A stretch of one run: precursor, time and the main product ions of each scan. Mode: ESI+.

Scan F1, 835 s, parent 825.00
m/z 129.9877:890 135.0030:369 158.9642:5546 159.9981:297 226.9515:9999 227.9549:348 265.9625:774 270.9779:216 294.9390:510 362.9263:2395 430.9140:2160 498.9015:651 566.8889:576 634.8760:358 702.8637:382 770.8505:261.

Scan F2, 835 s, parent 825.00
m/z 129.9877:823 135.0030:374 158.9642:5424 159.9981:264 226.9515:9999 227.9549:360 265.9625:770 270.9777:213 294.9389:559 362.9262:2334 430.9138:2137 498.9015:655 566.8889:596 634.8760:384 702.8636:376 770.8509:275.

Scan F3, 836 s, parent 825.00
m/z 129.9877:868 135.0030:384 158.9641:5527 159.9981:264 226.9515:9999 227.9548:353 265.9624:799 270.9780:217 294.9389:539 362.9262:2384 430.9138:2164 498.9013:670 566.8889:610 634.8762:375 702.8640:376 770.8514:269.

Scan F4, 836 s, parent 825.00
m/z 129.9877:825 135.0030:390 158.9642:5537 159.9981:271 226.9515:9999 227.9550:360 265.9625:749 270.9780:216 294.9390:527 362.9262:2345 430.9139:2168 498.9015:646 566.8892:598 634.8762:383 702.8638:395 770.8513:279.

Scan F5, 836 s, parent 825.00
m/z 106.9509:221 158.9640:5331 216.9227:370 226.9513:9999 227.9547:355 242.9254:523 294.9388:512 362.9261:2203 430.9136:1916 498.9012:552 566.8887:489 634.8759:307 702.8635:309 770.8505:216.

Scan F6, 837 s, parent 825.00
m/z 106.9509:233 158.9641:4960 216.9228:466 226.9514:9999 227.9547:346 242.9254:629 294.9388:541 352.8977:258 362.9261:2450 420.8852:281 430.9136:2296 498.9012:699 566.8887:644 634.8760:420 702.8637:421 770.8508:304.

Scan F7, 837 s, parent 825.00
m/z 106.9509:271 158.9641:5273 174.9381:204 216.9226:285 226.9514:9999 227.9548:350 242.9255:660 294.9389:499 306.8947:207 362.9261:2350 430.9138:2027 498.9013:612 566.8889:566 634.8762:363 702.8641:365 770.8514:251.

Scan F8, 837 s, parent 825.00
m/z 106.9510:363 158.9641:5590 174.9381:223 216.9223:321 220.9346:222 226.9515:9999 227.9548:359 238.9071:210 242.9255:806 288.9218:459 294.9388:472 306.8947:743 308.8904:298 362.9262:1993 430.9138:1761 442.8697:461 498.9015:502 566.8892:426 634.8765:276 702.8643:254.

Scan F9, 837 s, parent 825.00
m/z 106.9511:549 116.9724:627 118.9676:246 158.9643:6913 167.8864:252 169.8818:217 174.9383:289 216.9232:506 220.9347:1199 226.9001:215 226.9517:9999 227.9551:351 238.9074:599 240.9026:220 242.9259:731 260.8895:373 272.9448:317 288.9221:1953 294.9391:384 304.8954:219 306.8950:1554 308.8905:621 362.9266:1340 424.8969:373 430.9143:1072 442.8703:676 444.8668:257 498.9017:244.

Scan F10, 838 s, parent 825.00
m/z 102.9485:1864 108.9143:2063 113.9642:2602 114.9486:2522 115.9649:1985 116.9726:9999 118.9678:4157 132.9589:4814 158.9640:2077 164.9161:3061 174.9004:2046 180.8884:7919 181.9185:2861 192.9113:4531 195.8762:2060 197.8753:2181 197.8918:4533 199.8923:1788 208.8836:5541 210.9217:1716 213.8863:3440 215.9040:4323 217.9028:1844 218.8687:3061 219.8760:2147 220.9353:1825 226.8946:6694 226.9510:1738.

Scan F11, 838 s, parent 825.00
m/z 102.9488:2302 108.9143:3139 113.9641:3198 114.9486:2925 115.9649:2030 116.9727:9882 118.9678:3801 132.9589:5556 163.9078:2325 164.9161:3994 174.9005:2307 180.8884:9999 181.9185:4021 182.9268:2365 192.9112:5805 195.8758:2450 197.8752:1960 197.8915:5888 198.8998:2253 208.8834:6977 210.9216:2481 213.8862:5087 215.9033:6235 217.9027:1910 218.8685:3249 219.8759:2412 225.8862:2101 226.8942:7939.

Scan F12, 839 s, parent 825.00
m/z 102.9487:1929 108.9142:3237 113.9641:3430 114.9486:2593 115.0546:1859 116.9728:7475 118.9678:3091 132.9588:5497 146.9054:1661 163.9078:2207 164.9160:3774 174.9004:2348 180.8883:9999 181.9184:4450 182.9268:2412 192.9110:5248 195.8757:2641 197.8914:5966 198.8988:2345 208.8834:6371 210.9215:2424 213.8861:5488 215.9030:6450 217.9027:1850 218.8687:2634 219.8757:1913 225.8863:1832 226.8941:7973.

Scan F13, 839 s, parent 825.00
m/z 102.9487:1618 108.9142:2634 113.9641:3095 114.9486:2116 115.0546:1833 116.9731:5688 118.9679:2724 131.9745:1593 132.9588:4880 163.9079:2040 164.9162:3208 174.9002:1942 180.8883:9999 181.9185:4243 182.9267:1994 192.9111:4668 195.8758:2680 197.8915:5898 198.8992:2722 208.8833:5663 210.9216:2198 213.8862:5795 215.9030:6528 218.8689:2318 219.8755:1739 225.8862:1725 226.8943:7045 287.8326:1717.

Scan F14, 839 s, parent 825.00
m/z 102.9488:1570 108.9143:1940 113.9641:3071 114.9486:2104 115.0546:2142 116.9732:4541 118.9679:2126 131.9746:1611 132.9589:4440 163.9078:1994 164.9160:2959 174.9002:1601 180.8882:9999 181.9186:4006 182.9269:1672 192.9109:4565 195.8760:3069 197.8920:6279 198.8994:2854 208.8832:5190 210.9209:1684 213.8861:5512 215.9030:6210 218.8689:2176 219.8757:1571 225.8860:1594 226.8942:7660 287.8331:1621.

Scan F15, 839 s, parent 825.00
m/z 102.9488:1561 108.9143:1450 113.9641:3056 114.9486:1892 115.0547:1872 116.9719:3259 118.9678:1672 131.9745:1565 132.9589:4182 163.9079:1575 164.9162:2467 174.9005:1412 180.8884:9999 181.9186:3281 182.9270:1699 186.9343:1599 192.9111:3257 195.8757:2253 197.8913:5834 198.8992:2759 208.8832:4819 210.9217:1543 213.8862:5488 215.9027:6342 218.8692:2053 219.8757:1450 226.8941:7363 287.8326:1914.

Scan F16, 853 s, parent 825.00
m/z 115.0546:1177 149.0235:2162 151.0243:2362 153.0037:1225 155.0193:1478 156.9987:1424 169.0349:8998 170.0350:1078 171.0143:7817 172.9935:1573 196.9754:2644 213.0068:1236 214.9859:5629 215.9858:963 223.0276:2199 225.0440:1307 227.0223:9999 228.0226:1822 229.0006:5507 230.0010:1039 230.9787:1390 232.9970:3112 234.9740:979 243.0171:1031 247.0122:1705 248.9906:2170 266.9993:3662 268.9769:3025.

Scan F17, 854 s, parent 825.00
m/z 115.0545:1268 149.0234:2210 151.0242:2445 153.0036:1150 155.0191:1565 156.9985:1421 169.0348:9447 170.0349:1074 171.0142:8232 172.0140:973 172.9934:1589 196.9753:2622 213.0066:1382 214.9858:5580 223.0275:2182 225.0441:1413 227.0222:9999 228.0224:1938 229.0004:5693 230.0009:996 230.9810:1416 232.9968:3366 243.0169:1109 247.0121:1795 248.9903:2267 266.9991:3728 267.9996:991 268.9768:3156.

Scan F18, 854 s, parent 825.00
m/z 115.0546:1210 149.0235:2140 151.0242:2585 153.0036:1117 155.0192:1557 156.9986:1407 169.0349:9413 170.0348:1079 171.0143:7817 172.9935:1589 196.9754:2705 213.0066:1310 214.9859:5624 215.9859:946 223.0275:2141 225.0440:1346 227.0222:9999 228.0225:1871 229.0005:5663 230.0010:1008 230.9810:1435 232.9968:3166 234.9736:932 243.0172:947 247.0122:1764 248.9904:2112 266.9992:3530 268.9770:2778.

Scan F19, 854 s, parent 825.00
m/z 115.0546:1196 149.0235:2195 151.0243:2353 153.0036:1174 155.0191:1579 156.9986:1383 169.0348:9272 170.0349:1048 171.0142:7978 172.9934:1587 196.9754:2868 213.0067:1340 214.9858:5688 215.9857:1037 223.0275:2167 225.0441:1276 227.0222:9999 228.0224:1972 229.0005:5761 230.0008:988 230.9807:1528 232.9967:3398 243.0170:1018 247.0121:1710 248.9905:2313 258.9579:1022 266.9991:3584 268.9768:3091.

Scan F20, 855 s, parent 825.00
m/z 115.0546:1255 149.0235:2120 151.0242:2505 153.0035:1229 155.0191:1599 156.9985:1395 169.0348:9613 170.0349:1112 171.0142:8295 172.9934:1576 196.9754:2856 213.0065:1472 214.9858:6035 223.0276:2309 225.0439:1476 227.0222:9999 228.0224:1959 229.0005:6030 230.0012:1094 230.9807:1495 232.9968:3235 234.9738:970 243.0168:1030 247.0121:1792 248.9904:2239 258.9580:1069 266.9991:3579 268.9767:2976.

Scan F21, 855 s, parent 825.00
m/z 115.0546:1293 149.0235:2109 151.0243:2561 153.0036:1205 155.0192:1588 156.9985:1399 169.0349:9496 170.0350:1174 171.0143:8139 172.9934:1697 196.9755:2610 213.0067:1389 214.9859:5727 223.0276:2237 225.0439:1474 227.0222:9999 228.0224:1888 229.0005:5781 230.0013:1041 230.9807:1512 232.9969:3220 234.9757:990 243.0168:972 247.0122:1776 248.9905:2315 258.9581:941 266.9992:3637 268.9768:2927.

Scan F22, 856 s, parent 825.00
m/z 115.0545:1288 149.0235:2204 151.0242:2646 153.0035:1335 155.0191:1665 156.9985:1451 169.0348:9682 170.0349:1102 171.0142:8339 172.9933:1666 196.9754:2700 213.0066:1394 214.9858:5771 215.9857:1049 223.0275:2265 225.0440:1433 227.0221:9999 228.0223:2002 229.0004:5893 230.0009:1041 230.9807:1669 232.9968:3288 234.9739:990 243.0171:1090 247.0121:1776 248.9905:2403 266.9991:3679 268.9767:3076.

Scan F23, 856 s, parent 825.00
m/z 115.0545:1214 149.0234:2020 151.0241:2479 153.0035:1222 155.0191:1511 156.9985:1548 169.0347:9320 170.0348:1103 171.0141:8066 172.9933:1604 196.9753:2693 213.0065:1316 214.9857:5556 223.0275:2068 225.0438:1390 227.0221:9999 228.0223:1904 229.0003:5585 230.0008:951 230.9806:1466 232.9967:3171 234.9738:978 243.0170:1086 247.0121:1755 248.9903:2270 258.9578:999 266.9991:3596 268.9765:2929.

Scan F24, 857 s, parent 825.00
m/z 115.0545:1075 149.0235:2228 151.0242:2607 153.0035:1255 155.0192:1611 156.9986:1349 169.0348:9394 170.0349:1184 171.0142:8188 172.9932:1671 196.9754:2671 213.0065:1324 214.9858:5786 223.0275:2280 225.0440:1427 227.0222:9999 228.0225:1913 229.0005:5878 230.0009:1120 230.9803:1526 232.9968:3274 234.9735:1014 243.0170:1000 247.0120:1805 248.9905:2391 258.9580:1012 266.9991:3674 268.9767:3115.

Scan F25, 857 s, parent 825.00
m/z 115.0546:1200 149.0235:2190 151.0243:2435 153.0037:1194 155.0193:1582 156.9986:1391 169.0349:9496 170.0350:1183 171.0143:8173 172.0141:985 172.9933:1592 196.9755:2761 213.0066:1372 214.9859:5717 223.0276:2379 225.0441:1301 227.0222:9999 228.0226:1789 229.0005:5932 230.0010:1028 230.9805:1499 232.9970:3117 234.9738:1035 247.0122:1772 248.9907:2217 266.9992:3674 267.9997:976 268.9768:3039.

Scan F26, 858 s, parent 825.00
m/z 115.0546:1182 149.0235:1997 151.0243:2363 153.0036:1229 155.0192:1505 156.9986:1367 169.0349:9535 170.0350:1135 171.0143:7929 172.9934:1564 196.9755:2632 213.0067:1376 214.9859:5644 223.0276:2262 225.0441:1339 227.0223:9999 228.0225:1725 229.0006:5639 230.0011:1053 230.9809:1440 232.9969:3310 234.9740:1005 243.0170:1046 247.0122:1736 248.9904:2230 258.9581:978 266.9992:3720 268.9766:2793.

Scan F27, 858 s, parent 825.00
m/z 115.0545:1267 149.0235:2087 151.0242:2505 153.0036:1296 155.0192:1612 156.9986:1538 169.0348:9823 170.0348:1089 171.0142:8041 172.0140:1023 172.9932:1697 196.9754:2680 213.0067:1426 214.9859:5834 223.0275:2167 225.0439:1335 227.0222:9999 228.0224:1863 229.0004:5576 230.0009:1040 230.9805:1476 232.9968:3213 234.9738:1034 247.0121:1767 248.9904:2225 258.9581:1082 266.9991:3650 268.9768:3166.

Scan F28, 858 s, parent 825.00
m/z 115.0546:1214 149.0235:2065 151.0242:2595 153.0036:1255 155.0191:1586 156.9986:1429 169.0349:9594 170.0349:1159 171.0143:8090 172.0142:971 172.9932:1632 196.9755:2741 213.0067:1327 214.9858:5737 215.9860:973 223.0275:2215 225.0440:1349 227.0222:9999 228.0224:1886 229.0005:5693 230.0012:1066 230.9804:1565 232.9969:3205 234.9740:1066 247.0122:1738 248.9905:2369 266.9991:3637 268.9768:3078.

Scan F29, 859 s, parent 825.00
m/z 115.0546:1122 149.0235:2253 151.0242:2464 153.0035:1330 155.0192:1561 156.9986:1531 169.0349:9711 170.0349:1144 171.0143:8276 172.9935:1687 196.9754:2778 213.0066:1400 214.9859:5600 215.9859:1015 223.0277:2115 225.0439:1307 227.0222:9999 228.0225:1902 229.0005:5922 230.0007:1095 230.9810:1573 232.9968:3425 243.0171:1056 247.0120:1932 248.9906:2401 258.9580:1036 266.9991:3715 268.9768:2956.

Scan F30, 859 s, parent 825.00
m/z 115.0546:1131 149.0235:2119 151.0243:2353 153.0037:1144 155.0192:1555 156.9986:1400 169.0349:9330 170.0351:1161 171.0143:8310 172.9934:1608 196.9755:2636 213.0067:1426 214.9859:5703 223.0277:2199 225.0442:1394 227.0223:9999 228.0226:1922 229.0006:5800 230.0008:1129 230.9808:1594 232.9969:3452 234.9738:996 243.0170:1047 247.0124:1799 248.9907:2380 258.9580:1037 266.9993:3579 268.9769:2954.

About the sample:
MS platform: Q Exactive HF
Preparation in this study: Natural product mixture at 5 ug/mL; Q Exactive HF; acquisition modes DDA, DIA (SWATH-like) and AIF.
Study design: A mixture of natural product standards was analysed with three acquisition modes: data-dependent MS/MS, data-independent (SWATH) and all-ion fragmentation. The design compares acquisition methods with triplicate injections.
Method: all-ion fragmentation (AIF), Q Exactive HF
Material: mixture of natural product standards
Run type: standard
Dose: 5 ug/mL
Data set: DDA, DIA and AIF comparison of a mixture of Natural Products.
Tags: DDA MS/MS, DIA, AIF, Natural Products
